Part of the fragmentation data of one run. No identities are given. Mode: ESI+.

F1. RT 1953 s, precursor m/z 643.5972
95.110 (8), 339.401 (8), 340.344 (60), 341.074 (48), 341.416 (47), 342.296 (71), 343.280 (47), 344.278 (17), 361.326 (6), 608.676 (100)

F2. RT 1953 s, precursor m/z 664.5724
395.427 (10), 396.265 (12), 441.247 (12), 495.293 (12), 496.234 (75), 497.366 (100), 552.373 (53), 553.375 (90), 609.416 (60), 648.553 (72)

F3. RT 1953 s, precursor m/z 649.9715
252.175 (9), 264.322 (100), 265.264 (61), 282.212 (13), 283.205 (10), 424.086 (7), 507.954 (12), 522.841 (10), 550.011 (20), 631.660 (26)

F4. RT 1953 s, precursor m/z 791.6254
86.031 (6), 184.033 (86), 185.097 (22), 186.153 (14), 314.305 (100), 732.614 (11), 774.344 (22)

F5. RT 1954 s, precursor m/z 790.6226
86.089 (4), 184.043 (100), 185.061 (21), 186.007 (11)

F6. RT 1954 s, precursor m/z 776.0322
184.097 (40), 428.745 (51), 470.834 (94), 485.930 (41), 512.862 (100), 517.036 (37), 545.018 (52), 580.935 (56), 593.855 (37), 718.007 (58)

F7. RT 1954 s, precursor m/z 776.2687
146.971 (56), 184.069 (100), 225.011 (46), 240.957 (48), 315.344 (44), 426.952 (47), 510.998 (76), 593.542 (91), 652.580 (54), 716.000 (54)

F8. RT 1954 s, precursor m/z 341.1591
56.973 (100), 71.060 (68), 72.951 (37), 81.064 (25), 85.088 (41), 91.067 (38), 95.089 (45), 97.062 (24), 99.011 (23), 109.128 (21)

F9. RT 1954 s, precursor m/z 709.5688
184.128 (6), 401.478 (4), 485.401 (8), 499.253 (6), 541.356 (14), 597.518 (96), 653.528 (100), 654.392 (6)

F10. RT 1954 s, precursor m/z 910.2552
226.901 (47), 239.104 (52), 301.078 (48), 356.104 (73), 356.958 (54), 357.971 (47), 359.070 (84), 360.935 (100), 362.900 (50), 431.990 (57)

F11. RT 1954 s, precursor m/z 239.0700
56.999 (43), 69.074 (17), 73.003 (29), 80.958 (16), 89.071 (38), 91.001 (68), 95.108 (22), 104.999 (26), 133.155 (22), 221.074 (100)

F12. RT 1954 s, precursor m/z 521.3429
104.141 (48), 105.039 (9), 123.148 (7), 184.058 (100), 185.019 (22), 265.109 (11), 283.070 (7), 285.047 (8), 298.957 (12), 503.320 (30)

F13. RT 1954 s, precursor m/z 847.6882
86.097 (6), 184.123 (100), 185.065 (16), 570.619 (8), 664.603 (6)

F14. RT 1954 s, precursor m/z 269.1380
54.983 (38), 56.908 (64), 71.032 (23), 83.111 (11), 99.012 (100), 99.989 (42), 158.113 (41), 197.099 (12), 200.113 (11), 228.073 (26)

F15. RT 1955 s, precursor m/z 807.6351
86.041 (6), 184.109 (100), 185.050 (16), 624.573 (17), 748.555 (8)

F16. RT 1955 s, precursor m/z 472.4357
70.964 (24), 94.907 (26), 231.105 (100), 356.803 (64), 371.756 (25), 374.727 (22), 384.986 (25), 402.830 (23), 454.295 (29), 454.766 (28)

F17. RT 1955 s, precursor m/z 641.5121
83.069 (5), 95.081 (6), 97.127 (6), 339.326 (56), 340.317 (66), 341.362 (55), 342.342 (70), 606.620 (100)

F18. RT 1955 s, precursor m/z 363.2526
56.961 (39), 102.013 (5), 123.097 (6), 148.905 (100), 184.051 (4), 202.007 (9), 251.078 (20), 307.142 (5)

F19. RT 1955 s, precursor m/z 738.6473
86.072 (4), 183.979 (100), 185.085 (24), 186.084 (10), 313.316 (6), 599.294 (4), 599.653 (7), 681.610 (7)

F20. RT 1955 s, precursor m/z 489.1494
72.921 (26), 104.970 (100), 118.967 (37), 123.039 (75), 253.055 (15), 328.328 (15), 377.360 (25), 400.958 (27), 411.140 (72), 418.993 (51)

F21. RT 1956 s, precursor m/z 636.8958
270.308 (18), 339.170 (25), 357.773 (17), 401.812 (24), 429.962 (16), 443.973 (20), 471.740 (38), 512.740 (16), 513.841 (30), 619.647 (100)

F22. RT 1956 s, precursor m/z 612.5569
81.051 (26), 264.326 (26), 313.318 (52), 314.194 (57), 340.276 (54), 381.972 (22), 423.748 (21), 501.238 (23), 549.992 (18), 578.518 (100)

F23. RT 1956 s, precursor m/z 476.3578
148.910 (51), 167.032 (41), 221.134 (80), 225.008 (87), 227.043 (16), 239.102 (100), 295.052 (74), 299.000 (86), 369.121 (69), 381.277 (39)

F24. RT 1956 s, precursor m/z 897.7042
86.039 (6), 184.060 (100), 185.027 (27), 185.874 (7), 186.222 (6)

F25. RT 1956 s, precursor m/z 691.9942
383.056 (28), 439.754 (31), 465.972 (45), 481.020 (16), 507.882 (57), 509.146 (19), 522.916 (29), 549.997 (100), 581.907 (22), 631.892 (40)

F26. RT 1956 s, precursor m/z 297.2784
54.946 (33), 57.024 (47), 73.106 (34), 83.103 (27), 91.033 (38), 97.108 (33), 139.065 (23), 225.018 (43), 227.030 (100), 283.172 (32)

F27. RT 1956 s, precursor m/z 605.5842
69.032 (37), 71.027 (43), 81.076 (57), 83.068 (49), 85.042 (31), 109.074 (49), 265.262 (42), 299.251 (100), 346.350 (98), 570.635 (84)

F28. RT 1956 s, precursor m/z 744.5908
184.135 (100), 185.114 (12), 604.576 (15), 621.503 (11)

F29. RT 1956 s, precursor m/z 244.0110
55.002 (87), 72.980 (21), 83.022 (100), 112.107 (6), 141.063 (6), 142.078 (5), 159.927 (20), 188.053 (7), 215.915 (8), 226.127 (10)

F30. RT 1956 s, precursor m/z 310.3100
56.983 (48), 68.996 (34), 71.044 (18), 83.064 (36), 96.995 (24), 101.039 (100), 111.125 (15), 149.062 (22), 265.115 (34), 293.328 (19)

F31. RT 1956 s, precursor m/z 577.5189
69.067 (43), 71.065 (66), 81.047 (90), 83.020 (100), 95.073 (83), 97.025 (47), 109.047 (62), 135.060 (41), 239.081 (42), 265.229 (92)

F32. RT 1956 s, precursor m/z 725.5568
86.061 (8), 102.047 (10), 542.528 (100), 601.639 (4), 666.568 (66)

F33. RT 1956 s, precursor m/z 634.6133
250.231 (28), 262.175 (100), 356.819 (51), 384.891 (58), 426.725 (66), 468.784 (72), 483.811 (34), 510.790 (53), 525.865 (44), 552.933 (73)

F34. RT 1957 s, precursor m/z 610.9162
91.054 (16), 221.044 (14), 299.055 (17), 300.087 (20), 355.157 (64), 356.086 (100), 373.963 (20), 426.970 (22), 468.910 (27), 510.833 (24)

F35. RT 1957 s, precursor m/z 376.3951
56.984 (35), 81.004 (42), 95.031 (63), 99.008 (44), 133.143 (31), 135.118 (73), 147.064 (100), 149.072 (38), 160.958 (55), 175.093 (40)

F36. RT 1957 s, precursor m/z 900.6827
86.080 (15), 146.883 (12), 184.096 (42), 649.414 (7), 695.511 (10), 717.617 (54), 718.045 (10), 841.639 (100), 842.259 (7), 900.682 (25)

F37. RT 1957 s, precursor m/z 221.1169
56.967 (10), 72.997 (100), 74.019 (46), 91.084 (92), 92.090 (59), 95.064 (12), 96.064 (13), 138.104 (10), 165.958 (18), 180.048 (10)

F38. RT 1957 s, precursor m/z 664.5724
439.220 (20), 495.335 (100), 551.396 (77), 607.439 (41)

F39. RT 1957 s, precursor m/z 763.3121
86.088 (4), 184.062 (100), 185.085 (31), 186.059 (23), 286.230 (13)

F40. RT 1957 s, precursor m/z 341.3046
56.990 (100), 57.975 (22), 71.092 (59), 73.065 (38), 85.038 (45), 91.034 (44), 95.027 (39), 99.025 (52), 100.054 (27), 109.000 (28)

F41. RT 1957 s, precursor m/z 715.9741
384.766 (91), 399.726 (41), 426.889 (86), 468.835 (43), 483.991 (37), 510.872 (100), 514.820 (55), 542.890 (44), 578.923 (65), 606.030 (65)

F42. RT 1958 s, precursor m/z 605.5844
266.306 (100), 284.340 (17), 340.352 (31), 588.743 (62)

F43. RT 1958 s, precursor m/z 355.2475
56.983 (21), 72.995 (64), 91.093 (68), 149.025 (6), 221.156 (6), 249.120 (23), 267.158 (13), 268.989 (18), 277.005 (8), 285.022 (100)

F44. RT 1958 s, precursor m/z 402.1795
99.035 (100), 100.032 (43), 171.114 (33), 222.052 (32), 225.004 (56), 226.000 (74), 239.118 (31), 240.100 (53), 296.066 (52), 300.043 (22)

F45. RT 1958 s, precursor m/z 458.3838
70.917 (9), 109.146 (16), 127.090 (100), 153.007 (15), 181.169 (25), 199.138 (43), 203.090 (34), 217.209 (13), 308.281 (58), 402.052 (10)

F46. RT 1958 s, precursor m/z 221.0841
56.983 (6), 68.979 (5), 73.033 (13), 74.949 (5), 90.981 (20), 93.026 (9), 95.030 (6), 121.157 (6), 149.004 (100), 176.960 (5)

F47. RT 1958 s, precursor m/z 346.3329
56.944 (69), 69.013 (83), 74.003 (41), 81.022 (61), 83.013 (59), 97.070 (100), 99.101 (95), 111.056 (71), 135.021 (52), 149.070 (39)

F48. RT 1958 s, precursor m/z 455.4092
56.987 (15), 68.882 (12), 71.002 (16), 148.970 (35), 167.125 (14), 213.055 (20), 231.139 (100), 385.702 (14), 399.335 (12), 437.218 (12)

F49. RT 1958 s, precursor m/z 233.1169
57.031 (100), 58.889 (31), 121.044 (26), 149.057 (30), 159.155 (34), 162.952 (23), 177.040 (26), 191.107 (22), 205.039 (36), 215.024 (36)

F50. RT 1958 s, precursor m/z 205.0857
88.097 (49), 119.053 (64), 122.098 (35), 135.072 (55), 148.993 (59), 149.904 (100), 160.037 (34), 163.995 (37), 178.017 (61), 188.115 (31)

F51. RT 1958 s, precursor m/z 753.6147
86.111 (4), 184.038 (100), 185.002 (29), 186.091 (13), 570.538 (8)

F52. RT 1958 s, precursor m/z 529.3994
86.037 (7), 104.072 (65), 184.006 (100), 511.349 (17)

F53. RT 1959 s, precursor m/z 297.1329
54.955 (42), 56.889 (27), 69.027 (18), 73.062 (22), 81.003 (25), 82.971 (17), 91.007 (18), 225.026 (36), 227.007 (100), 282.984 (24)

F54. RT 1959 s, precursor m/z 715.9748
357.684 (30), 385.736 (57), 427.864 (63), 442.772 (38), 469.914 (83), 484.951 (38), 511.988 (100), 515.792 (36), 580.075 (54), 607.121 (44)

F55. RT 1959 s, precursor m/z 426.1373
101.079 (12), 202.076 (5), 228.940 (100), 271.036 (64), 320.271 (5), 348.923 (19), 349.329 (12), 354.711 (5), 355.982 (18), 383.701 (9)

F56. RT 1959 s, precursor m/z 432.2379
57.011 (70), 80.938 (27), 85.069 (95), 98.961 (99), 122.996 (40), 135.096 (63), 136.066 (40), 141.075 (52), 149.019 (100), 363.074 (27)

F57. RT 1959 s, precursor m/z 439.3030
56.950 (14), 71.000 (6), 95.129 (11), 109.131 (9), 183.215 (9), 327.144 (95), 379.258 (11), 383.141 (100)

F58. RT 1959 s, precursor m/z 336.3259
56.943 (84), 85.044 (81), 89.109 (60), 95.113 (73), 97.123 (65), 109.018 (47), 123.106 (48), 149.060 (45), 318.205 (48), 319.231 (100)

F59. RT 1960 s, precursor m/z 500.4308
74.008 (100), 203.071 (10), 444.187 (5)

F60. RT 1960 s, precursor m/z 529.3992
86.056 (6), 102.130 (6), 104.119 (60), 105.048 (21), 183.778 (5), 184.083 (100), 185.144 (24), 369.273 (23), 512.313 (13), 512.676 (7)

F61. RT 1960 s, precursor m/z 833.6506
86.116 (14), 147.001 (16), 184.071 (71), 185.066 (8), 628.608 (6), 649.664 (8), 650.621 (100), 774.623 (37)

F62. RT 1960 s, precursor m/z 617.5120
262.218 (70), 263.189 (100), 357.710 (32), 385.313 (30), 385.810 (30), 386.142 (40), 427.353 (25), 469.749 (31), 511.874 (29), 553.807 (38)

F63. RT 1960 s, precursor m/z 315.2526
54.905 (48), 56.982 (88), 121.018 (55), 122.089 (50), 139.091 (57), 140.018 (66), 203.205 (60), 204.087 (83), 216.214 (100), 227.109 (37)

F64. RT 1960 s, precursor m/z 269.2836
54.925 (29), 57.084 (7), 69.007 (4), 81.066 (6), 97.078 (4), 99.054 (100)

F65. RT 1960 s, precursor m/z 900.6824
146.872 (16), 184.117 (67), 696.722 (34), 718.078 (17), 718.460 (42), 718.833 (72), 824.634 (19), 841.780 (16), 842.562 (100), 842.894 (58)

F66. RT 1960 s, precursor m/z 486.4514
59.990 (100), 87.946 (12), 102.085 (13), 125.028 (7), 202.202 (12), 269.223 (9), 345.169 (7), 402.784 (12), 415.186 (11), 468.465 (7)

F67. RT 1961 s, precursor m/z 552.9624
221.016 (5), 223.047 (7), 240.115 (5), 241.031 (7), 356.756 (29), 384.769 (100), 426.836 (59), 468.413 (5), 468.932 (32), 510.915 (16)

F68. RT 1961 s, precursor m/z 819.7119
86.101 (8), 184.027 (100), 184.993 (42), 186.043 (39), 187.050 (8), 760.630 (9)

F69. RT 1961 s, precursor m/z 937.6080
206.045 (5), 305.958 (100), 760.621 (12), 919.646 (4)

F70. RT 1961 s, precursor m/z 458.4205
88.049 (16), 109.079 (31), 126.998 (100), 153.046 (14), 181.030 (51), 185.130 (12), 199.009 (11), 203.049 (54), 308.380 (100), 416.015 (9)

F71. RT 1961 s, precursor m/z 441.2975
57.014 (4), 99.015 (100), 153.130 (5), 158.981 (9), 181.121 (8), 265.169 (6), 352.109 (36), 381.300 (10), 385.097 (5)

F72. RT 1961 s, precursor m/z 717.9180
184.053 (100), 358.839 (24), 386.741 (32), 428.714 (56), 470.720 (42), 512.972 (71), 516.844 (27), 523.804 (39), 544.886 (24), 565.847 (34)

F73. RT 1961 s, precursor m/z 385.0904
72.982 (19), 99.036 (34), 149.050 (20), 166.994 (15), 221.035 (43), 225.034 (100), 239.087 (48), 295.141 (15), 298.983 (27), 356.733 (86)

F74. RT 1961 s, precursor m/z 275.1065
69.058 (18), 81.044 (25), 105.009 (100), 109.106 (21), 121.162 (17), 123.072 (59), 137.164 (16), 149.008 (30), 197.091 (38), 257.278 (37)

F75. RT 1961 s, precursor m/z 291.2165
56.923 (100), 58.953 (35), 71.034 (18), 95.034 (32), 96.967 (18), 121.154 (65), 123.038 (31), 197.112 (36), 245.046 (17), 273.076 (28)

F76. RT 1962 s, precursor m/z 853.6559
86.034 (13), 162.929 (15), 184.068 (100), 184.900 (10), 185.218 (6), 670.585 (7), 794.637 (43)

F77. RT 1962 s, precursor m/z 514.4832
88.064 (100), 100.066 (11), 119.114 (6), 356.653 (37), 385.026 (13), 398.831 (10), 399.679 (8), 400.159 (7), 426.729 (21), 458.225 (19)

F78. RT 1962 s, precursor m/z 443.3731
69.038 (16), 73.014 (12), 148.991 (26), 167.069 (28), 203.085 (21), 221.067 (67), 239.012 (100), 284.922 (11), 299.159 (13), 355.012 (12)

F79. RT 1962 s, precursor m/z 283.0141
54.980 (11), 88.026 (36), 142.154 (100)

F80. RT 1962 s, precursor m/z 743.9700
184.075 (92), 412.826 (18), 427.673 (29), 454.913 (17), 496.812 (45), 511.809 (75), 525.976 (14), 538.970 (100), 578.906 (18), 620.833 (67)

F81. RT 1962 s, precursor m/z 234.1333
44.946 (19), 55.016 (21), 70.986 (10), 101.095 (14), 111.136 (48), 147.048 (10), 155.030 (75), 172.958 (100), 199.091 (23), 217.142 (92)

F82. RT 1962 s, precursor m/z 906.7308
86.070 (10), 184.007 (100), 185.007 (24), 186.075 (7)

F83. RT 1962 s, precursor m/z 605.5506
81.039 (13), 82.999 (9), 95.087 (15), 109.048 (14), 264.271 (39), 265.293 (39), 299.374 (68), 346.220 (76), 570.694 (52), 605.556 (100)

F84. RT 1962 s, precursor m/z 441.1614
83.097 (5), 95.048 (5), 99.124 (100), 109.134 (6), 158.957 (9), 181.033 (9), 265.258 (5), 352.065 (41), 356.801 (10), 381.233 (9)

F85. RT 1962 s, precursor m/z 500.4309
74.029 (100), 74.964 (15), 159.021 (22), 203.073 (9), 204.246 (10), 381.391 (28), 389.335 (39), 445.229 (15), 466.518 (11), 483.358 (9)

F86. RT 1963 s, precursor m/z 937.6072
86.067 (5), 183.928 (10), 185.102 (5), 206.141 (7), 246.884 (5), 305.918 (100), 306.938 (43), 324.017 (5), 635.629 (4), 761.756 (12)

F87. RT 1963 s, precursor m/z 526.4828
86.107 (10), 89.034 (13), 100.079 (100), 102.118 (10), 133.029 (18), 184.101 (24), 186.068 (9), 327.225 (12), 375.838 (9), 508.358 (7)

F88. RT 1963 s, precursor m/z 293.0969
58.973 (7), 69.002 (8), 101.035 (100), 123.020 (78), 148.969 (21), 181.082 (7), 197.038 (10), 209.001 (7), 223.187 (7), 275.031 (8)

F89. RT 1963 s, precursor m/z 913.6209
104.111 (28), 184.056 (100), 281.974 (16), 283.917 (43), 512.276 (8), 648.536 (25), 648.857 (9), 670.351 (8), 818.391 (10), 895.618 (56)

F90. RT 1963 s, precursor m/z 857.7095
86.085 (6), 184.064 (100), 185.065 (31), 186.155 (15), 674.538 (11), 798.590 (5)

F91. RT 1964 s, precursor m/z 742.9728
85.968 (6), 183.996 (100), 398.688 (7), 453.953 (8), 495.756 (12), 510.553 (15), 510.906 (9), 538.038 (10), 619.788 (14), 620.122 (12)

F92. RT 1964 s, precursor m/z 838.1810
85.992 (11), 146.922 (6), 184.037 (30), 654.651 (28), 655.666 (100), 778.667 (12), 779.649 (66)

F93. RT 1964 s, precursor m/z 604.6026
236.193 (5), 264.235 (100), 282.301 (14), 586.613 (6)

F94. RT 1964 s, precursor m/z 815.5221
98.104 (4), 99.090 (5), 99.882 (4), 183.231 (22), 183.818 (100), 264.287 (9), 614.734 (6), 797.742 (5)

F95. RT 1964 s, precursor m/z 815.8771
87.001 (100), 99.125 (23), 99.998 (33), 105.126 (31), 106.850 (20), 127.895 (29), 182.937 (27), 264.244 (46), 614.674 (29), 797.767 (19)

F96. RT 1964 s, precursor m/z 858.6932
86.070 (12), 184.108 (100), 185.006 (11), 202.108 (6), 367.405 (7), 654.688 (4), 676.481 (8), 756.556 (9), 800.492 (15)

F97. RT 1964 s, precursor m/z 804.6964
86.102 (8), 146.994 (7), 184.125 (100), 185.055 (14), 186.003 (5), 495.369 (5), 551.300 (7), 599.647 (6), 621.489 (44), 745.515 (16)

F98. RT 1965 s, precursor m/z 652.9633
356.689 (16), 384.948 (19), 426.702 (32), 468.844 (41), 483.903 (17), 510.805 (34), 511.174 (19), 526.023 (31), 552.997 (100), 584.969 (19)

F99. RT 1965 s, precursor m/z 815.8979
86.869 (22), 99.928 (8), 183.834 (100), 264.314 (11), 614.697 (7), 797.765 (6)

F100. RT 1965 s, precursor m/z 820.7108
86.020 (6), 184.066 (100), 185.071 (21), 186.045 (32), 187.059 (9)

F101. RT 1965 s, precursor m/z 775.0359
184.078 (44), 221.106 (31), 224.922 (28), 239.071 (49), 314.379 (48), 315.274 (100), 509.941 (48), 541.877 (28), 577.974 (26), 715.015 (29)

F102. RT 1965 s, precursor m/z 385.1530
73.069 (22), 221.059 (27), 223.089 (33), 225.046 (53), 226.201 (25), 226.989 (100), 239.075 (22), 241.100 (36), 301.038 (30), 358.712 (21)

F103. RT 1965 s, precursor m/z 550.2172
221.066 (37), 222.033 (37), 239.025 (51), 240.086 (65), 241.078 (37), 356.755 (68), 385.098 (100), 426.663 (90), 427.072 (54), 468.890 (84)

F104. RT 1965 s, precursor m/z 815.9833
87.108 (52), 183.968 (100), 185.911 (4), 264.263 (6), 615.711 (5), 798.830 (6)

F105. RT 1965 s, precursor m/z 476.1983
142.111 (100), 221.145 (46), 226.081 (60), 227.094 (44), 227.942 (44), 241.103 (40), 296.992 (44), 298.169 (45), 301.023 (49), 372.057 (61)

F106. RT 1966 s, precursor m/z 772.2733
146.931 (17), 184.013 (94), 221.109 (25), 225.004 (23), 239.147 (29), 239.994 (26), 314.314 (48), 315.314 (100), 592.566 (34), 716.555 (18)

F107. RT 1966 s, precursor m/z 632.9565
266.275 (18), 267.287 (16), 383.740 (17), 393.436 (21), 425.855 (14), 426.707 (12), 509.799 (20), 524.873 (16), 552.069 (17), 615.662 (100)

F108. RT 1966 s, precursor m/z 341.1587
54.943 (22), 56.934 (29), 70.986 (16), 73.053 (92), 81.045 (10), 85.011 (9), 91.025 (100), 95.068 (14), 99.006 (100), 324.966 (39)

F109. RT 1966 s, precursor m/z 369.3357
56.993 (9), 73.002 (7), 81.109 (6), 91.059 (6), 149.002 (88), 167.006 (86), 225.066 (7), 281.105 (16), 299.024 (100), 327.126 (33)

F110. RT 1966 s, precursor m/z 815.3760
104.975 (39), 125.108 (13), 125.996 (100), 185.975 (4), 264.292 (31), 614.687 (20), 632.705 (5), 738.715 (7), 797.799 (26)

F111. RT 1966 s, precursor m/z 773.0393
149.006 (30), 184.039 (36), 221.084 (73), 222.092 (31), 224.970 (70), 226.046 (31), 239.103 (100), 240.054 (41), 295.077 (35), 299.081 (54)

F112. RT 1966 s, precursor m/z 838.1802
86.009 (14), 87.056 (5), 146.940 (6), 184.066 (38), 185.076 (8), 654.719 (10), 655.680 (40), 656.722 (100), 779.786 (22), 780.736 (91)

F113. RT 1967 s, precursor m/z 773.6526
86.117 (8), 146.909 (14), 184.130 (100), 185.019 (15), 316.274 (6), 385.345 (10), 571.599 (10), 593.550 (22), 652.603 (14), 717.589 (12)

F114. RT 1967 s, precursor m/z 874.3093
104.023 (9), 184.095 (100), 250.819 (5), 314.276 (82), 464.266 (18), 636.419 (8), 654.586 (5), 691.644 (7), 815.688 (9), 842.552 (5)

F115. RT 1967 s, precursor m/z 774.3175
184.082 (100), 384.682 (18), 426.832 (24), 511.011 (46), 542.963 (24), 578.925 (23), 593.547 (26), 652.624 (19), 715.942 (24), 717.575 (19)

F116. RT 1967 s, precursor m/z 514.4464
88.048 (100), 100.028 (17), 283.342 (5), 384.812 (10), 457.409 (6), 484.411 (7)

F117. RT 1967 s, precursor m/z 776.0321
184.023 (100), 385.920 (32), 427.658 (31), 469.835 (55), 484.831 (29), 511.979 (74), 515.975 (42), 543.759 (42), 544.104 (35), 717.010 (56)

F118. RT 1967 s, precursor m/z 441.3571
69.039 (6), 99.000 (100), 121.150 (6), 153.023 (7), 159.016 (16), 181.040 (10), 352.035 (23), 352.379 (13), 371.655 (6), 381.335 (13)

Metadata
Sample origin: Homo sapiens
Mass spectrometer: Orbitrap Eclipse
Study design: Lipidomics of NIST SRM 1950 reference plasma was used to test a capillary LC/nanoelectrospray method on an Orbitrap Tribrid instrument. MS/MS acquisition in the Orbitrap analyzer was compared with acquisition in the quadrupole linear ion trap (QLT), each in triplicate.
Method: MS/MS in quadrupole linear ion trap
Material: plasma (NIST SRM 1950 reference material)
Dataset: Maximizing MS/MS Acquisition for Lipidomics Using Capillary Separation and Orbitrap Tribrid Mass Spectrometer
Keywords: lipidomics, nanoLC, tribrid instrument
Accession: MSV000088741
